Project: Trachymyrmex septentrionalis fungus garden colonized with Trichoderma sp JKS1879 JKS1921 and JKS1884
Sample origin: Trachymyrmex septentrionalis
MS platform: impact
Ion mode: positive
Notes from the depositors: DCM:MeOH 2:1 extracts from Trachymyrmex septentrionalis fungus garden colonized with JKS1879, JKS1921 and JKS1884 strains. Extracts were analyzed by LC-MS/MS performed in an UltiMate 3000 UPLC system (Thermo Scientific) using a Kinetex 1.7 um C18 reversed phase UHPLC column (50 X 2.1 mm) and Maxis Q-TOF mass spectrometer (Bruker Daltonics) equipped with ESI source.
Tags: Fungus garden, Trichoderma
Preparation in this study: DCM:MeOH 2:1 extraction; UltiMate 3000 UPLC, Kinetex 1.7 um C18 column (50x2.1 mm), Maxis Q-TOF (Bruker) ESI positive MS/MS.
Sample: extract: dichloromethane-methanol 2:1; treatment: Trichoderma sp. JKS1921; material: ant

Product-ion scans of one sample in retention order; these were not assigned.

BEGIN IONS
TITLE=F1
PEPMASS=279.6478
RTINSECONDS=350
95.094 50
96.088 44
97.074 53
104.115 278
112.997 129
121.107 58
125.007 151
125.100 47
131.008 94
136.934 59
149.019 225
163.018 120
167.026 43
181.028 156
184.075 999
185.082 129
190.966 106
192.963 65
198.969 70
210.965 49
216.976 320
219.068 61
224.106 135
226.019 55
228.981 448
240.034 73
240.100 302
241.073 54
244.031 87
246.984 60
254.994 157
255.999 50
261.154 44
262.122 46
273.007 43
277.177 47
END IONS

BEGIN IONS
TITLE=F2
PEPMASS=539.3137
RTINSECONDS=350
95.092 12
104.112 421
146.985 163
165.000 12
184.072 34
240.101 21
256.134 11
334.961 10
337.204 31
337.278 111
359.252 12
439.222 25
473.197 59
483.146 14
483.248 999
484.253 99
502.265 13
502.327 64
503.272 10
503.327 17
536.614 29
537.611 23
END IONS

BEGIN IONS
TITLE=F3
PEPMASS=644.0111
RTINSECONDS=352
95.092 33
97.106 27
106.070 20
109.107 37
110.066 19
111.082 18
111.119 31
121.106 24
135.118 21
137.140 16
149.138 28
150.139 16
152.077 30
188.095 106
189.127 16
191.112 19
195.178 16
206.104 35
207.110 19
217.174 17
220.036 182
221.050 18
237.191 17
247.245 27
250.048 27
268.054 49
304.080 32
305.069 19
339.244 46
339.289 999
340.292 281
518.026 17
559.292 16
582.030 17
602.018 30
644.009 47
END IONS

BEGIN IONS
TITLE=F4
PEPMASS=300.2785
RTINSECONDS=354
110.076 89
123.115 70
125.065 55
140.148 769
141.149 83
172.953 96
190.967 56
202.108 70
209.152 179
213.980 105
229.168 57
235.157 69
246.990 121
259.169 57
261.188 57
265.004 55
273.100 56
275.197 147
281.272 64
282.278 999
282.317 294
283.260 58
283.298 141
284.322 57
288.129 89
298.308 199
298.344 104
END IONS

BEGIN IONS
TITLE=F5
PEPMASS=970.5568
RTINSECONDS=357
199.111 85
227.177 60
242.155 209
257.126 61
258.106 121
268.164 85
270.145 155
282.184 313
355.194 243
356.163 67
357.210 88
371.183 63
375.218 122
395.260 168
420.249 65
433.217 82
440.253 646
441.252 152
442.257 62
456.189 69
488.305 114
523.324 130
548.270 70
644.024 62
652.384 115
653.363 246
654.370 147
738.426 119
740.406 64
769.484 999
770.417 64
770.489 459
771.503 115
886.452 62
966.433 136
967.462 147
END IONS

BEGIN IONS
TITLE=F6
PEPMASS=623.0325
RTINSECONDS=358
245.938 33
269.938 38
287.946 49
289.943 70
290.929 36
291.940 33
311.947 36
329.959 42
331.954 92
351.959 80
353.955 53
373.962 51
391.972 35
393.970 236
395.965 41
411.979 33
413.975 145
415.972 149
455.988 201
457.981 45
475.994 227
477.988 361
478.986 50
540.006 999
541.008 106
558.015 315
559.019 42
623.033 916
END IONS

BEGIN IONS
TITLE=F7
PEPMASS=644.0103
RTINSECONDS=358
96.051 34
122.064 108
123.068 44
134.066 45
140.073 120
142.085 49
149.134 40
152.075 227
188.094 552
194.057 30
195.178 30
198.058 30
206.104 80
220.041 70
247.242 41
250.051 30
270.137 36
294.077 107
308.175 34
324.076 38
337.085 33
339.286 999
340.293 160
405.273 31
467.250 50
518.001 30
519.258 32
540.308 81
541.312 36
558.324 64
559.301 39
559.338 30
602.024 113
603.020 49
606.332 35
639.976 41
END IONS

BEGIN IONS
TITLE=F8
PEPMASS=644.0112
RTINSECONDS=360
97.108 57
121.105 66
122.066 286
127.043 63
132.064 74
140.077 190
152.075 88
170.078 100
184.077 115
188.094 530
189.097 99
206.105 107
220.032 69
240.057 57
276.061 84
283.030 73
294.075 212
319.197 58
324.087 88
339.289 999
340.280 110
340.309 89
394.967 65
474.761 57
497.191 67
524.284 60
531.116 64
540.298 150
541.312 60
558.314 95
559.318 73
565.321 68
589.319 57
603.018 73
642.093 62
644.004 169
END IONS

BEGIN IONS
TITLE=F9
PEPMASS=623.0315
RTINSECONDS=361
287.947 44
289.942 59
290.926 45
291.939 44
331.953 125
351.961 91
353.956 47
373.962 43
393.969 235
395.966 37
413.976 130
415.971 147
455.985 182
457.982 66
475.994 246
477.989 369
478.982 43
540.005 999
541.007 113
558.016 297
623.032 976
END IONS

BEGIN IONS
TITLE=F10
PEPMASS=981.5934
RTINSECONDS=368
104.110 50
145.997 14
169.136 20
184.076 44
226.118 16
229.111 18
240.105 21
254.018 16
257.125 14
282.173 15
339.290 83
381.204 14
395.269 19
440.253 36
441.143 14
441.237 74
442.235 38
443.239 13
459.245 476
460.252 112
461.247 39
462.292 24
480.301 14
481.316 26
500.035 14
502.288 999
503.291 211
504.294 63
524.280 45
545.335 29
556.285 13
667.360 14
678.154 16
839.434 13
875.455 18
895.978 16
END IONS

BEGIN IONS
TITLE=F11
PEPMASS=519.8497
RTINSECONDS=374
118.127 143
129.106 113
184.074 186
184.171 212
200.104 75
212.165 747
213.169 103
214.120 97
231.207 66
242.150 97
243.147 56
257.125 113
269.186 999
270.190 158
271.140 148
271.176 140
282.181 74
299.171 312
300.175 43
328.199 110
340.259 302
341.262 53
356.192 295
357.193 54
367.232 115
368.253 538
369.256 108
370.206 78
384.223 128
427.266 44
441.249 75
441.278 133
453.306 206
454.309 43
455.261 70
469.277 128
END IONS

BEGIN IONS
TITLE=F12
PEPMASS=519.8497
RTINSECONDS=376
118.127 170
129.106 146
183.113 42
184.075 273
184.171 247
200.105 78
212.165 714
213.169 98
214.121 95
231.207 64
242.152 91
243.147 65
257.126 122
269.186 999
270.190 144
271.140 142
271.178 134
282.180 106
299.172 298
300.174 68
328.197 125
340.258 239
341.261 60
356.193 237
357.194 41
367.233 106
368.254 448
369.256 96
370.208 69
384.223 108
441.246 58
441.280 128
453.306 175
454.307 51
455.260 53
469.275 82
END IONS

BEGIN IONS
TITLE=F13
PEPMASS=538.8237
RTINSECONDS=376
118.126 21
212.164 30
269.190 24
289.152 65
303.152 14
312.675 31
338.689 59
339.188 23
352.195 63
352.702 18
355.213 17
357.207 15
365.132 29
372.209 18
381.210 43
395.204 19
395.725 21
429.235 18
438.239 34
438.734 24
457.264 16
466.267 46
466.760 26
467.253 16
467.755 17
508.282 18
520.813 82
521.306 24
521.812 21
529.818 335
530.319 187
530.818 56
531.324 22
531.820 21
536.610 133
538.823 999
END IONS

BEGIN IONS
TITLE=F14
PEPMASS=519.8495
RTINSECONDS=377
104.112 42
129.105 35
183.114 20
184.075 999
184.173 46
185.075 27
185.129 20
212.166 153
213.170 31
214.119 23
228.131 15
242.149 52
257.125 24
269.187 237
270.185 31
270.217 14
271.139 30
271.178 20
282.190 18
299.168 65
311.169 19
328.193 21
339.287 22
340.260 41
356.195 50
356.220 37
367.239 27
368.253 116
369.256 37
370.204 26
384.230 27
441.281 47
453.314 35
469.278 23
470.281 14
504.345 19
END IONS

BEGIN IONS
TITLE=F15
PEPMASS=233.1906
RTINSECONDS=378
103.063 21
107.054 999
107.092 17
108.057 62
121.070 127
122.071 21
134.098 11
135.084 380
136.085 51
149.099 34
150.106 14
163.114 109
164.117 17
215.024 10
END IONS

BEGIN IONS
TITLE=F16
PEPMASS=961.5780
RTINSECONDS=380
270.143 104
282.184 160
353.185 79
355.197 163
357.213 117
371.192 229
375.217 70
395.252 75
440.251 234
441.247 188
456.249 399
457.252 105
484.310 85
523.322 192
524.317 69
554.312 119
653.358 152
654.358 83
669.350 215
670.393 67
738.413 156
739.427 100
754.415 340
755.405 115
768.514 83
769.488 999
770.475 254
770.502 251
771.481 87
776.470 279
777.478 174
778.467 155
791.486 110
852.501 84
867.514 72
868.495 87
END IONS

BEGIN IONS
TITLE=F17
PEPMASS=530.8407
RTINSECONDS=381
118.127 362
129.105 210
184.171 404
198.183 352
199.191 128
200.108 221
200.194 105
212.165 831
213.169 203
226.182 517
227.183 171
228.188 134
231.207 131
242.147 204
269.186 999
270.188 270
270.220 97
271.139 128
271.176 198
283.203 635
284.207 318
285.207 110
299.171 212
301.176 121
328.195 152
340.258 120
354.275 171
356.194 239
357.194 170
368.253 440
382.271 294
383.271 155
384.229 174
385.222 119
453.301 141
467.320 110
END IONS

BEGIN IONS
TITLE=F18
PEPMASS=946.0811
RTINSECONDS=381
270.147 124
282.182 67
283.184 59
353.252 49
355.196 257
356.200 73
357.214 49
374.230 50
381.246 84
395.270 52
426.228 68
440.249 391
441.252 109
523.327 76
568.310 115
639.338 53
644.012 49
653.352 336
654.365 143
682.628 76
724.394 116
737.468 80
738.408 436
739.415 165
754.480 999
755.484 521
756.484 95
757.484 59
768.500 218
769.489 247
770.492 118
791.472 74
837.479 47
851.491 147
852.491 66
938.538 56
END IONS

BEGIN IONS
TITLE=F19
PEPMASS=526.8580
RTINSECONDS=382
118.127 160
129.104 75
157.098 50
184.072 60
186.123 60
198.186 502
199.189 116
200.102 106
214.122 85
226.181 740
227.183 113
231.206 102
242.149 89
257.123 118
270.215 49
271.138 112
271.175 212
282.180 83
283.201 999
284.203 175
299.170 350
300.172 46
328.197 113
354.275 149
356.190 227
367.233 85
370.205 95
382.267 367
383.268 85
384.223 92
427.266 67
441.238 60
441.277 93
455.257 81
467.320 111
469.274 114
END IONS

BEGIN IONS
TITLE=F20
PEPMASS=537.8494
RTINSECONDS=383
104.113 53
118.091 52
118.130 179
119.136 59
129.106 53
143.121 153
184.077 421
185.079 52
198.159 97
198.187 544
199.190 125
226.180 851
227.185 106
242.151 108
271.145 99
283.203 999
284.206 201
290.228 82
310.207 78
311.210 71
336.255 55
344.205 58
354.280 52
356.195 101
382.266 258
467.249 52
469.277 61
478.245 52
537.850 65
END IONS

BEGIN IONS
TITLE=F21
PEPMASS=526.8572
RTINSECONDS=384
98.992 36
106.056 38
118.126 13
129.104 13
155.013 154
168.010 15
173.023 84
184.077 44
186.126 17
198.185 42
199.192 17
226.182 88
243.147 13
257.125 11
260.051 32
267.269 71
268.266 26
271.141 13
271.179 11
283.204 68
284.207 13
285.278 22
299.168 25
303.289 16
308.300 18
341.304 999
342.308 222
343.308 37
354.301 109
355.303 21
356.186 23
382.270 15
421.271 59
422.280 12
441.254 11
467.318 14
END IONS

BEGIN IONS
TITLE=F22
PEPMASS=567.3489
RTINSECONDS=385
101.077 150
128.076 81
145.104 36
173.106 36
189.103 37
194.010 34
212.984 45
214.151 71
215.124 34
227.158 58
227.184 57
228.134 100
233.117 33
242.150 118
256.089 78
256.130 999
257.133 140
265.252 54
271.316 33
291.232 55
293.116 33
300.090 33
310.172 40
310.212 48
338.910 36
369.212 144
370.219 56
380.236 33
465.235 149
467.293 34
471.312 36
483.250 53
495.247 53
531.181 34
564.647 221
565.649 111
END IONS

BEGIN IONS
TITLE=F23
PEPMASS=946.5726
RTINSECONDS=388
270.149 79
282.180 217
283.190 32
355.196 257
356.200 74
375.222 88
395.266 134
399.255 35
426.233 109
440.248 307
441.252 42
523.322 86
524.320 34
554.292 45
568.309 35
639.344 179
640.352 78
652.369 108
653.357 175
654.367 66
680.437 31
682.646 35
724.397 371
725.402 121
738.414 167
739.421 67
751.460 32
755.472 40
768.497 148
769.483 999
770.487 459
771.486 126
837.486 155
838.489 59
924.512 33
925.527 41
END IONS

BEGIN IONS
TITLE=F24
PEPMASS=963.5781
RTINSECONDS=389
199.105 20
228.173 24
229.159 19
246.182 29
270.143 82
282.182 20
355.196 253
356.200 51
357.206 18
374.237 24
395.264 14
440.249 401
441.252 119
442.258 16
523.321 22
568.307 45
569.309 18
651.385 18
653.364 250
654.361 93
655.373 29
673.361 17
738.413 316
739.423 140
740.412 31
768.497 294
769.501 132
770.501 37
790.479 999
791.482 428
792.483 91
793.477 22
851.496 109
852.498 63
938.536 40
939.542 37
END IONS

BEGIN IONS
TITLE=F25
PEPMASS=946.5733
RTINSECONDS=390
270.146 52
282.182 79
355.198 227
356.199 48
357.209 21
375.224 59
381.249 88
395.264 29
399.259 29
440.250 386
441.253 81
484.311 23
509.309 60
523.325 29
568.310 60
638.352 59
639.353 29
653.363 273
654.367 100
724.400 24
738.417 371
739.420 143
740.422 43
755.468 999
756.470 425
757.472 104
768.502 72
769.486 242
770.484 95
771.494 24
837.484 29
851.500 126
852.504 61
853.504 22
938.535 47
939.540 26
END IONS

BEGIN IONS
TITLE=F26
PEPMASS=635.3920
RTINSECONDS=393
128.075 80
169.136 118
197.130 245
199.109 596
214.121 103
228.172 57
229.156 65
242.151 94
246.180 50
257.124 54
270.145 999
271.149 100
282.181 586
283.184 100
284.192 53
286.180 53
299.171 386
300.168 55
327.203 67
339.203 62
355.196 947
356.204 153
357.214 88
367.267 64
374.241 88
384.224 166
395.263 130
399.258 53
412.254 67
440.250 412
441.252 70
484.314 55
497.313 54
523.321 126
566.333 56
594.361 67
END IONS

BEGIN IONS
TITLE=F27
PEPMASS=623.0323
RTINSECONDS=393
289.942 62
290.926 38
291.939 41
311.948 37
331.953 134
333.946 38
351.958 82
352.944 37
353.958 66
373.963 45
393.971 216
395.965 46
413.977 144
415.972 164
455.987 194
457.984 63
475.994 219
477.990 387
478.992 41
540.006 977
541.007 125
558.016 383
623.033 999
END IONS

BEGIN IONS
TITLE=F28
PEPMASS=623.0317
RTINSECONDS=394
125.995 37
269.939 41
287.949 48
289.942 67
311.947 35
329.958 43
331.955 123
333.950 41
351.962 91
353.955 40
373.965 42
391.973 38
393.971 202
395.965 42
413.975 145
415.972 131
455.986 219
457.980 72
475.992 261
477.989 419
478.985 54
540.006 999
541.008 126
558.016 314
559.019 41
623.032 940
END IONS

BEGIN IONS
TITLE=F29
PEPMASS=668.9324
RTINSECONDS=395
118.128 75
129.106 72
184.171 93
212.166 358
231.207 65
242.151 120
269.185 820
270.189 120
271.142 64
271.181 94
299.171 251
300.175 59
340.259 369
341.260 85
356.193 175
368.252 999
369.257 232
370.210 54
384.223 184
385.221 54
413.211 74
441.279 155
453.306 667
454.310 199
469.275 195
470.278 73
484.284 65
498.268 66
510.328 64
512.285 142
567.352 103
586.392 83
597.336 159
598.337 61
654.354 75
666.415 110
END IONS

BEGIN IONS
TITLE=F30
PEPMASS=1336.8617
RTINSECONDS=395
368.255 103
453.308 306
454.312 74
469.279 80
540.315 99
567.351 186
568.355 71
586.395 231
587.398 60
597.341 134
598.335 63
666.419 337
667.426 140
668.432 46
751.474 999
752.478 399
753.478 89
808.494 153
809.496 80
838.478 60
865.514 182
866.514 62
884.570 49
964.586 278
965.588 146
966.594 61
1049.645 621
1050.642 390
1051.644 108
1106.665 183
1107.670 91
1219.750 390
1220.754 308
1221.742 79
1222.745 58
1336.869 54
END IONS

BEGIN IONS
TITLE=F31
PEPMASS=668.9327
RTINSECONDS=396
118.125 126
129.105 64
184.173 63
212.165 360
213.172 56
231.205 74
242.151 111
269.186 826
270.191 145
270.221 59
271.178 55
288.226 59
299.172 222
328.193 77
340.260 373
356.192 106
368.254 999
369.255 209
384.224 136
385.226 86
413.222 62
441.245 71
441.280 93
453.305 471
454.306 99
469.279 124
484.290 67
512.281 159
513.286 69
567.351 75
586.387 74
597.341 114
598.336 55
622.032 64
654.358 72
666.416 107
END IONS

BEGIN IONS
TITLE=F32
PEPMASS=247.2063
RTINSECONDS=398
97.974 17
107.054 999
108.059 84
121.069 40
124.094 59
133.064 19
135.084 598
136.087 67
137.092 13
148.092 52
149.064 21
163.030 16
163.113 285
164.116 54
173.135 15
189.112 14
207.127 21
245.162 13
END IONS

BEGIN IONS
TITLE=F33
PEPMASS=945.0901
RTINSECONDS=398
197.129 19
270.144 47
282.180 96
355.197 174
356.199 29
356.222 28
357.211 25
367.271 18
374.241 69
375.240 19
383.262 25
395.266 85
440.249 349
441.249 68
468.314 20
523.326 90
524.326 21
568.303 49
651.389 55
652.373 20
653.361 242
654.362 90
655.362 26
738.416 320
739.421 104
740.415 33
751.477 19
768.499 999
769.500 496
770.501 134
771.506 33
851.499 86
852.506 41
922.541 85
923.553 37
924.545 18
END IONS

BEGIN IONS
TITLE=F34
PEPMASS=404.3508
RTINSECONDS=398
103.059 47
104.065 21
105.077 13
117.074 46
123.042 14
131.053 131
131.091 32
132.055 20
133.068 22
136.069 22
137.064 107
138.066 13
144.059 25
145.070 111
149.063 999
150.065 100
151.078 425
152.084 70
159.082 131
160.091 34
162.105 12
163.077 492
164.082 30
166.090 37
175.111 19
177.094 249
178.099 34
187.111 32
188.118 13
191.110 54
201.133 16
268.298 20
369.315 12
387.323 151
388.330 55
404.352 223
END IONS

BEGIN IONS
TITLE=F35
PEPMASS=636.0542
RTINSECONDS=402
128.074 77
169.136 143
197.130 285
199.109 535
200.112 68
214.120 88
229.155 68
242.151 133
270.145 999
271.147 166
282.181 761
283.185 127
299.171 298
300.174 48
327.202 94
355.196 997
356.199 201
357.210 110
367.268 61
375.222 76
384.223 218
385.225 51
395.264 204
396.266 55
399.259 51
412.254 82
440.249 434
441.252 121
481.277 85
484.313 53
497.308 67
499.285 50
523.322 95
566.328 77
584.342 49
612.370 70
END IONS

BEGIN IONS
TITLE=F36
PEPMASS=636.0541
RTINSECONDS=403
128.075 71
169.135 125
197.130 246
199.109 559
200.112 61
214.120 103
229.156 71
242.151 150
258.109 46
270.145 999
271.149 157
282.181 729
283.183 117
284.195 43
299.171 320
300.174 49
327.202 93
355.196 838
356.198 179
357.211 93
367.269 83
375.222 77
384.224 208
385.229 44
395.264 176
396.268 44
412.254 77
440.249 357
441.251 93
481.275 58
497.303 63
499.287 45
523.322 101
566.330 68
594.363 46
612.367 48
END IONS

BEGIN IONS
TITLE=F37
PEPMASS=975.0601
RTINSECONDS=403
247.163 23
270.147 94
282.182 22
355.197 171
356.200 37
358.196 18
375.230 26
440.250 188
441.249 59
568.307 31
569.304 33
653.362 175
654.371 59
655.367 24
738.417 268
739.416 137
740.419 53
769.482 221
770.483 85
771.503 28
791.467 653
792.468 325
793.473 69
794.465 28
807.439 169
808.448 75
809.443 23
851.503 122
852.497 57
938.558 29
939.536 30
972.056 141
972.563 191
973.058 103
973.548 54
975.064 999
END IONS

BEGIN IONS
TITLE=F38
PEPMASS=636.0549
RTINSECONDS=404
128.074 130
169.136 165
184.075 156
197.130 319
198.133 57
199.108 674
200.113 73
214.119 137
229.156 65
242.152 170
258.110 63
270.145 999
271.150 127
282.181 733
283.184 139
299.171 337
300.173 56
327.204 102
340.185 71
353.217 62
355.197 826
356.200 143
357.214 110
367.272 90
375.229 66
384.222 217
395.264 205
412.254 71
440.250 316
441.249 112
481.279 50
497.312 60
499.284 62
523.325 80
566.321 51
584.345 55
END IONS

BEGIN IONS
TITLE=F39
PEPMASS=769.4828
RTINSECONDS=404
124.053 58
146.988 49
154.125 73
169.133 192
184.075 320
197.128 397
198.129 66
198.149 64
199.145 78
211.147 59
221.199 60
225.127 60
227.136 59
242.152 75
246.166 55
258.111 122
282.180 999
283.181 195
325.179 62
327.205 61
357.218 90
358.195 65
367.270 128
368.266 61
375.215 54
393.215 69
394.222 49
395.258 216
410.202 49
410.235 88
454.232 54
479.139 54
523.306 91
524.305 61
751.502 56
769.477 192
END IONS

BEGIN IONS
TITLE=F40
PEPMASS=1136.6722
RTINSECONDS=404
140.079 64
175.045 55
199.108 50
227.040 55
257.126 65
270.148 209
276.199 49
299.167 65
300.166 57
332.181 69
355.199 436
356.196 99
377.256 65
384.221 50
413.214 54
440.253 999
441.258 190
568.302 103
569.312 52
575.504 55
653.243 49
653.357 419
654.367 190
656.374 76
690.998 50
710.677 51
711.658 62
738.414 571
739.422 189
740.431 81
851.496 168
851.578 48
852.499 144
869.516 53
938.531 125
1136.665 90
END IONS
